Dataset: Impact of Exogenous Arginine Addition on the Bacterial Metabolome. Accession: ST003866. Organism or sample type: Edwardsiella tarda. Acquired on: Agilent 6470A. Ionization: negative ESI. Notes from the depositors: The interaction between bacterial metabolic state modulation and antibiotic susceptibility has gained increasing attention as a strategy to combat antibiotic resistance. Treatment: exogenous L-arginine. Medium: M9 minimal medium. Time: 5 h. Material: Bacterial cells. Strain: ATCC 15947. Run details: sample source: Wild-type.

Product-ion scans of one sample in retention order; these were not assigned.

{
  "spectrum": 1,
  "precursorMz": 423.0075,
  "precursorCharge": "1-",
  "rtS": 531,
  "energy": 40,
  "mz_values": [78.958, 80.964, 82.960, 94.082, 115.009, 152.995, 172.037, 225.185, 226.991, 227.201, 254.220, 255.233, 287.852, 309.096, 334.807, 382.990],
  "intensity_values": [157, 322, 111, 76, 68, 117, 84, 247, 84, 999, 150, 128, 112, 77, 84, 102]
}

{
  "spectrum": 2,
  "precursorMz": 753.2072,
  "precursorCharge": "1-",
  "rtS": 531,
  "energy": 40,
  "mz_values": [69.021, 78.958, 81.021, 152.994, 155.904, 218.043, 253.218, 387.345, 481.259, 504.720, 549.242],
  "intensity_values": [74, 88, 80, 141, 80, 999, 800, 90, 467, 105, 133]
}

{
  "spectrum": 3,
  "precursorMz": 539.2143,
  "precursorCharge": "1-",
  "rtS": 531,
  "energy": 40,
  "mz_values": [78.958, 115.919, 130.943, 152.995, 218.020, 218.060, 224.837, 224.860, 253.217, 266.916, 348.954, 412.789, 481.261],
  "intensity_values": [571, 161, 324, 819, 463, 299, 136, 178, 999, 182, 127, 154, 411]
}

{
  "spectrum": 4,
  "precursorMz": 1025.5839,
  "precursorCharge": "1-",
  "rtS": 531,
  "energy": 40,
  "mz_values": [78.958, 97.936, 100.095, 112.983, 152.995, 253.217, 267.233, 346.129, 560.303, 987.849, 993.558, 1025.598],
  "intensity_values": [744, 67, 68, 70, 999, 195, 609, 82, 295, 101, 119, 312]
}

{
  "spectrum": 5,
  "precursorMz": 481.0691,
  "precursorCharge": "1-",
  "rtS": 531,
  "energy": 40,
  "mz_values": [78.958, 152.995, 171.006, 218.227, 227.032, 245.043, 253.154, 253.217, 254.220],
  "intensity_values": [46, 107, 11, 30, 20, 11, 14, 999, 20]
}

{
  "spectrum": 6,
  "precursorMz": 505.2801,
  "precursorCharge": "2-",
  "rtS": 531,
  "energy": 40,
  "mz_values": [78.734, 78.958, 88.934, 107.585, 129.374, 152.995, 165.427, 221.298, 253.217, 267.233, 505.279, 521.926, 743.338, 757.355, 899.322],
  "intensity_values": [71, 368, 81, 78, 81, 877, 74, 336, 999, 925, 725, 100, 105, 124, 87]
}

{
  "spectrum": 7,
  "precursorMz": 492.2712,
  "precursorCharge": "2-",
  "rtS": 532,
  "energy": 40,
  "mz_values": [78.957, 84.532, 95.692, 99.991, 105.885, 152.995, 218.297, 218.333, 218.364, 218.387, 218.407, 227.201, 253.217, 375.872, 424.247, 492.276],
  "intensity_values": [145, 85, 84, 98, 83, 109, 429, 162, 333, 468, 207, 999, 488, 98, 643, 165]
}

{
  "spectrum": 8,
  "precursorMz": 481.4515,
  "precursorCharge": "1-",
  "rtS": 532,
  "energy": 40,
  "mz_values": [78.958, 152.995, 171.006, 220.209, 227.032, 245.043, 253.153, 253.217, 254.221],
  "intensity_values": [52, 106, 13, 10, 27, 13, 13, 999, 46]
}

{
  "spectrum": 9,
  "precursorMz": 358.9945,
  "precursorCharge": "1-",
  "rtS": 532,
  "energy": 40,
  "mz_values": [156.954, 162.862, 218.145, 222.047, 254.986, 261.214, 325.844],
  "intensity_values": [99, 106, 999, 94, 142, 108, 89]
}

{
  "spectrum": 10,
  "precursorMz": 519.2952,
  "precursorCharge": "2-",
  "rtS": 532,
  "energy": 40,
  "mz_values": [74.575, 78.958, 100.320, 110.974, 129.440, 134.046, 152.995, 196.038, 217.895, 217.920, 227.202, 253.218, 254.221, 255.308, 267.234, 303.440, 322.734, 355.001, 451.264, 869.092, 871.379],
  "intensity_values": [77, 443, 103, 101, 82, 91, 643, 103, 922, 117, 94, 443, 999, 90, 688, 87, 88, 90, 853, 87, 87]
}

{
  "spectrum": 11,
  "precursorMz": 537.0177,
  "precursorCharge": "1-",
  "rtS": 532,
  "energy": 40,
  "mz_values": [73.984, 78.958, 112.984, 152.995, 169.042, 188.057, 227.200, 267.233, 268.237, 407.219, 480.773],
  "intensity_values": [88, 738, 112, 999, 81, 100, 91, 397, 103, 336, 105]
}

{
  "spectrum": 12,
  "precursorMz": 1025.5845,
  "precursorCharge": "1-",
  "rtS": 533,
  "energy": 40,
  "mz_values": [78.958, 152.995, 219.086, 219.108, 219.129, 253.217, 267.233, 458.097, 480.188, 560.297, 1025.589],
  "intensity_values": [974, 999, 146, 403, 180, 134, 691, 81, 80, 344, 410]
}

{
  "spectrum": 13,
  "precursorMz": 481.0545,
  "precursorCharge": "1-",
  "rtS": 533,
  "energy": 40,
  "mz_values": [78.958, 152.995, 218.084, 227.032, 245.043, 253.217, 253.280, 254.222],
  "intensity_values": [49, 113, 38, 24, 12, 999, 13, 12]
}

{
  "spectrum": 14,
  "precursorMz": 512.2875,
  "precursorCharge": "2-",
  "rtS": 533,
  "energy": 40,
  "mz_values": [71.841, 72.648, 78.958, 80.511, 82.211, 95.141, 152.995, 218.126, 218.198, 219.087, 219.107, 253.217, 267.233, 268.235, 470.247, 512.289, 757.348, 813.716],
  "intensity_values": [47, 51, 222, 48, 45, 59, 426, 63, 92, 96, 326, 118, 999, 67, 53, 523, 121, 62]
}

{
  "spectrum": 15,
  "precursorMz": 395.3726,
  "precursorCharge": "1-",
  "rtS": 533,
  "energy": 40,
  "mz_values": [78.958, 110.984, 167.010, 185.021, 227.148, 227.202, 228.205],
  "intensity_values": [24, 21, 11, 26, 14, 999, 50]
}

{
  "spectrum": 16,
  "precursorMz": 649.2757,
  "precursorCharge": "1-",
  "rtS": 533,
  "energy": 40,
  "mz_values": [78.958, 102.966, 152.994, 171.006, 266.195, 267.234, 381.850, 421.235, 627.430, 649.276],
  "intensity_values": [999, 96, 507, 393, 108, 148, 125, 166, 123, 288]
}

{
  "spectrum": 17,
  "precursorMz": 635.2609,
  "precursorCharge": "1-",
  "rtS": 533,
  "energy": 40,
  "mz_values": [78.958, 113.882, 115.919, 152.995, 171.006, 206.888, 374.315, 437.509, 510.333, 635.263],
  "intensity_values": [999, 115, 287, 873, 416, 126, 152, 131, 130, 341]
}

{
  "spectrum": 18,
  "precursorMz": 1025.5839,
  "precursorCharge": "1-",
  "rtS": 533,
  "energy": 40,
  "mz_values": [78.958, 96.968, 152.995, 253.216, 267.233, 342.973, 560.298, 632.415, 694.509, 1025.585],
  "intensity_values": [644, 127, 999, 92, 495, 58, 263, 72, 114, 216]
}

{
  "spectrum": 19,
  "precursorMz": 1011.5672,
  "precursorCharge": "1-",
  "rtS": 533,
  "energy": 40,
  "mz_values": [78.958, 96.968, 152.995, 180.843, 224.851, 253.217, 267.233, 306.829, 546.283, 560.298, 1011.580],
  "intensity_values": [643, 64, 999, 55, 72, 248, 278, 54, 166, 118, 266]
}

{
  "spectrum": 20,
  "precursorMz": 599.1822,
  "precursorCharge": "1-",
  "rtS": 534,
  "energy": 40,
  "mz_values": [78.958, 102.882, 112.984, 152.995, 173.874, 195.940, 213.118, 227.201, 253.217, 395.220, 463.206, 497.786, 531.185],
  "intensity_values": [65, 32, 199, 47, 36, 34, 37, 999, 120, 376, 312, 39, 48]
}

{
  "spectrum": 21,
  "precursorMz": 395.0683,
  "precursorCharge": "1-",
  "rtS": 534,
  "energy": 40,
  "mz_values": [78.958, 110.984, 167.010, 185.021, 227.134, 227.202, 227.255, 228.205],
  "intensity_values": [22, 19, 10, 23, 10, 999, 11, 21]
}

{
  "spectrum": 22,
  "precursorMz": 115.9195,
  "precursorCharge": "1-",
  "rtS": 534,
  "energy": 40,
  "mz_values": [99.925, 100.925, 115.920],
  "intensity_values": [329, 13, 999]
}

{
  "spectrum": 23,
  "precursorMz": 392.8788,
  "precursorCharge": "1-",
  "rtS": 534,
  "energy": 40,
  "mz_values": [53.038, 78.958, 83.089, 87.086, 113.937, 138.893, 143.868, 170.184, 219.074, 219.840, 225.186, 352.985, 363.680, 372.991],
  "intensity_values": [41, 89, 42, 46, 48, 45, 54, 56, 337, 45, 999, 82, 60, 54]
}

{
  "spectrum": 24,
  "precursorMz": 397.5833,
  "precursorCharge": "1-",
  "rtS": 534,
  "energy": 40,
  "mz_values": [78.958, 79.956, 80.963, 95.951, 96.959, 110.984, 112.989, 122.975, 185.021, 187.026, 192.928, 218.836, 218.861, 227.201, 228.205, 229.207, 229.262, 230.209],
  "intensity_values": [48, 51, 10, 11, 380, 33, 13, 24, 21, 16, 12, 12, 46, 705, 487, 999, 14, 25]
}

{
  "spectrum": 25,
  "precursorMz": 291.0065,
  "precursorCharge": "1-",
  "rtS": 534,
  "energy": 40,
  "mz_values": [112.984, 166.991, 186.998, 204.989, 217.803, 260.134],
  "intensity_values": [119, 151, 203, 107, 999, 83]
}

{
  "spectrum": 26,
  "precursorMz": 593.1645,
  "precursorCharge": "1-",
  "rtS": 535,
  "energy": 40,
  "mz_values": [59.039, 78.958, 110.984, 152.995, 164.926, 167.010, 174.955, 217.819, 219.087, 219.112, 231.037, 250.962, 268.973, 296.967, 347.130, 479.174, 582.978],
  "intensity_values": [219, 605, 167, 470, 501, 383, 289, 217, 999, 596, 182, 206, 187, 186, 489, 767, 194]
}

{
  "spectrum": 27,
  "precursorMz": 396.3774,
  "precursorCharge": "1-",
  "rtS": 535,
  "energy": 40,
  "mz_values": [57.050, 78.958, 96.959, 110.984, 167.011, 185.021, 227.201, 228.205, 229.208],
  "intensity_values": [13, 27, 11, 26, 12, 23, 307, 999, 31]
}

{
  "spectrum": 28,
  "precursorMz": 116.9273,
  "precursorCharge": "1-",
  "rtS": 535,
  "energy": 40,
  "mz_values": [99.925, 100.925, 116.928],
  "intensity_values": [199, 32, 999]
}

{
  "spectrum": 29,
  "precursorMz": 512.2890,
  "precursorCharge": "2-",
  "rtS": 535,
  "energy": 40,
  "mz_values": [75.779, 78.958, 89.367, 115.135, 152.995, 153.864, 173.346, 207.888, 238.519, 253.217, 267.233, 268.237, 303.435, 512.287, 757.345],
  "intensity_values": [43, 194, 43, 43, 456, 49, 47, 41, 46, 111, 999, 93, 51, 517, 120]
}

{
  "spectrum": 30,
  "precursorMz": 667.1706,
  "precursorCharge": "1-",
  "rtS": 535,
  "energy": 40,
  "mz_values": [81.982, 103.983, 112.984, 227.201, 268.139, 351.332, 395.220, 450.421, 463.207, 533.627, 565.013],
  "intensity_values": [56, 63, 331, 999, 61, 54, 231, 65, 524, 60, 74]
}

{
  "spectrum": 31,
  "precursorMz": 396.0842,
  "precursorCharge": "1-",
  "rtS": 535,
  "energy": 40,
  "mz_values": [57.050, 78.958, 110.984, 167.011, 185.021, 227.201, 228.205, 228.260, 229.208],
  "intensity_values": [15, 46, 33, 14, 35, 699, 999, 12, 19]
}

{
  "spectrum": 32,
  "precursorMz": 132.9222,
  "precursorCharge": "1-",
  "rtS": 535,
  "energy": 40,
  "mz_values": [100.932, 115.897, 115.920, 116.919, 117.917, 132.922],
  "intensity_values": [42, 11, 999, 82, 63, 93]
}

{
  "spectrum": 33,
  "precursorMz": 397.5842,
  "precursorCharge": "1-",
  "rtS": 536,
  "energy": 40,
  "mz_values": [78.958, 79.956, 95.952, 96.959, 110.984, 122.975, 185.021, 186.025, 187.026, 227.201, 228.205, 229.153, 229.207, 230.210],
  "intensity_values": [49, 38, 10, 268, 29, 18, 19, 10, 21, 722, 508, 13, 999, 36]
}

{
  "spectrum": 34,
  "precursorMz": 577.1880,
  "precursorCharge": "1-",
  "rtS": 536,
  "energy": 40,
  "mz_values": [56.908, 75.946, 78.958, 122.929, 152.995, 167.009, 174.954, 227.202, 267.232, 271.303, 304.912, 331.157, 394.384, 404.055, 463.197, 531.183],
  "intensity_values": [235, 224, 802, 241, 491, 289, 445, 287, 330, 296, 381, 510, 250, 259, 999, 367]
}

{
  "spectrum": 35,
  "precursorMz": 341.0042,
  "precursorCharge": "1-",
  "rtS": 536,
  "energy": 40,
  "mz_values": [143.901, 216.988, 218.126, 218.153, 236.996, 237.096, 252.988, 270.848],
  "intensity_values": [152, 327, 999, 862, 237, 153, 233, 199]
}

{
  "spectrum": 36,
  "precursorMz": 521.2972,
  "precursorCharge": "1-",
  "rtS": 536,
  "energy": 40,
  "mz_values": [78.958, 108.112, 112.984, 131.173, 152.995, 180.972, 218.073, 218.109, 218.152, 224.854, 227.200, 228.206, 248.960, 253.215, 261.153, 267.233, 316.946, 453.182, 464.280],
  "intensity_values": [88, 21, 999, 26, 116, 146, 27, 68, 79, 25, 60, 29, 435, 31, 24, 407, 122, 39, 56]
}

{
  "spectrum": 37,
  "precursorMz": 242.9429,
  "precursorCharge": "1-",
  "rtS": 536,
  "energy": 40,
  "mz_values": [118.965, 128.995, 146.960, 160.976, 169.969, 174.955, 218.184, 218.210, 223.002],
  "intensity_values": [168, 15, 744, 27, 12, 999, 118, 22, 14]
}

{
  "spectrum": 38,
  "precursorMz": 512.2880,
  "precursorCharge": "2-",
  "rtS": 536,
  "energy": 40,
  "mz_values": [78.958, 152.995, 218.208, 253.217, 267.233, 268.237, 342.239, 425.852, 455.549, 512.286, 555.391, 751.026, 757.344],
  "intensity_values": [244, 465, 599, 124, 999, 80, 54, 55, 50, 402, 52, 58, 122]
}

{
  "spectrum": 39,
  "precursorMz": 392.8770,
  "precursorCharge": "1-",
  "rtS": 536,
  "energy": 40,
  "mz_values": [78.958, 110.984, 167.012, 180.851, 218.046, 218.073, 225.186],
  "intensity_values": [76, 89, 76, 74, 445, 241, 999]
}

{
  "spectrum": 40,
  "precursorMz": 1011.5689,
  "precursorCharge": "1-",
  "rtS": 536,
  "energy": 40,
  "mz_values": [78.958, 152.995, 190.111, 218.020, 224.041, 224.855, 253.217, 267.234, 400.692, 415.481, 538.948, 546.286, 560.302, 1011.576],
  "intensity_values": [864, 999, 52, 56, 54, 84, 219, 220, 53, 60, 61, 99, 173, 267]
}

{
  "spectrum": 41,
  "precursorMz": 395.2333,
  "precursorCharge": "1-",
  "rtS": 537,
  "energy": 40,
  "mz_values": [78.958, 110.984, 167.010, 185.021, 227.202, 227.256, 228.205],
  "intensity_values": [22, 21, 11, 24, 999, 16, 40]
}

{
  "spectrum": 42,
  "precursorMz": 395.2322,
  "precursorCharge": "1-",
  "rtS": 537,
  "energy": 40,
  "mz_values": [78.958, 110.984, 167.010, 185.022, 227.202, 227.255, 228.205],
  "intensity_values": [25, 21, 11, 19, 999, 11, 31]
}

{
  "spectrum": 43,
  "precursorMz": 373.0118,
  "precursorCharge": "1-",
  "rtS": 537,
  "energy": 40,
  "mz_values": [146.961, 202.914, 210.156, 228.989, 248.995, 291.882, 304.911, 352.989],
  "intensity_values": [554, 475, 465, 999, 491, 496, 571, 649]
}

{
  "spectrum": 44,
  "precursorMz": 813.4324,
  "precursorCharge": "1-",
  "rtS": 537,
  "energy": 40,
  "mz_values": [195.988, 219.081, 227.201, 395.219, 813.425],
  "intensity_values": [37, 307, 999, 390, 73]
}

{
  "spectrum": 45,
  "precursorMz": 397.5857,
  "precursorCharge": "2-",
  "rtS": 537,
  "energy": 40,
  "mz_values": [57.301, 78.958, 79.956, 96.959, 99.305, 110.984, 167.011, 185.022, 186.024, 187.026, 218.136, 218.163, 227.201, 228.205, 229.152, 229.207, 230.210],
  "intensity_values": [13, 33, 11, 148, 10, 30, 10, 20, 15, 23, 21, 23, 730, 527, 14, 999, 33]
}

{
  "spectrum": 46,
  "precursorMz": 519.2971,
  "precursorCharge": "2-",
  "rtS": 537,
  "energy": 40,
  "mz_values": [78.958, 130.736, 134.046, 152.995, 171.305, 218.117, 218.157, 224.864, 228.761, 253.217, 254.220, 254.248, 267.233, 314.986, 427.938, 451.267, 499.008, 1005.598],
  "intensity_values": [264, 105, 182, 759, 117, 263, 362, 161, 118, 196, 355, 116, 999, 153, 140, 557, 136, 139]
}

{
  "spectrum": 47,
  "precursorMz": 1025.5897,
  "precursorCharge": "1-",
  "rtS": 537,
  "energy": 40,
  "mz_values": [78.958, 96.969, 152.995, 253.218, 267.233, 324.831, 367.939, 380.212, 560.303, 651.628, 660.428, 993.549, 1025.596],
  "intensity_values": [899, 109, 999, 86, 523, 65, 62, 73, 270, 79, 65, 97, 284]
}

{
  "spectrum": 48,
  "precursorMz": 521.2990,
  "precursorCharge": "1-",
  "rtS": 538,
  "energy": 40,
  "mz_values": [78.958, 112.984, 152.995, 180.972, 227.202, 248.960, 267.233, 281.091, 316.949, 464.281, 521.296],
  "intensity_values": [73, 999, 97, 129, 81, 384, 700, 29, 116, 107, 153]
}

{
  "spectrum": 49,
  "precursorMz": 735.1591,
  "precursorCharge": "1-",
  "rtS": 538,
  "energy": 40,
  "mz_values": [57.937, 112.985, 219.074, 219.100, 227.201, 267.232, 324.755, 356.088, 463.209],
  "intensity_values": [182, 394, 999, 206, 872, 175, 143, 155, 518]
}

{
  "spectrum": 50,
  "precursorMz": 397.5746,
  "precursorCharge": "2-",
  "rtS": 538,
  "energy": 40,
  "mz_values": [57.301, 78.958, 79.956, 96.959, 99.305, 110.984, 112.988, 167.011, 185.021, 187.025, 218.917, 218.944, 227.201, 228.205, 229.154, 229.207, 229.276, 230.209],
  "intensity_values": [11, 26, 13, 133, 10, 25, 10, 12, 20, 17, 16, 23, 740, 541, 12, 999, 10, 32]
}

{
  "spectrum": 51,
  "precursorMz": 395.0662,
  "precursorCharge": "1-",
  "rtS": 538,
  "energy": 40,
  "mz_values": [78.958, 110.984, 185.021, 227.146, 227.201, 228.206],
  "intensity_values": [25, 19, 26, 11, 999, 17]
}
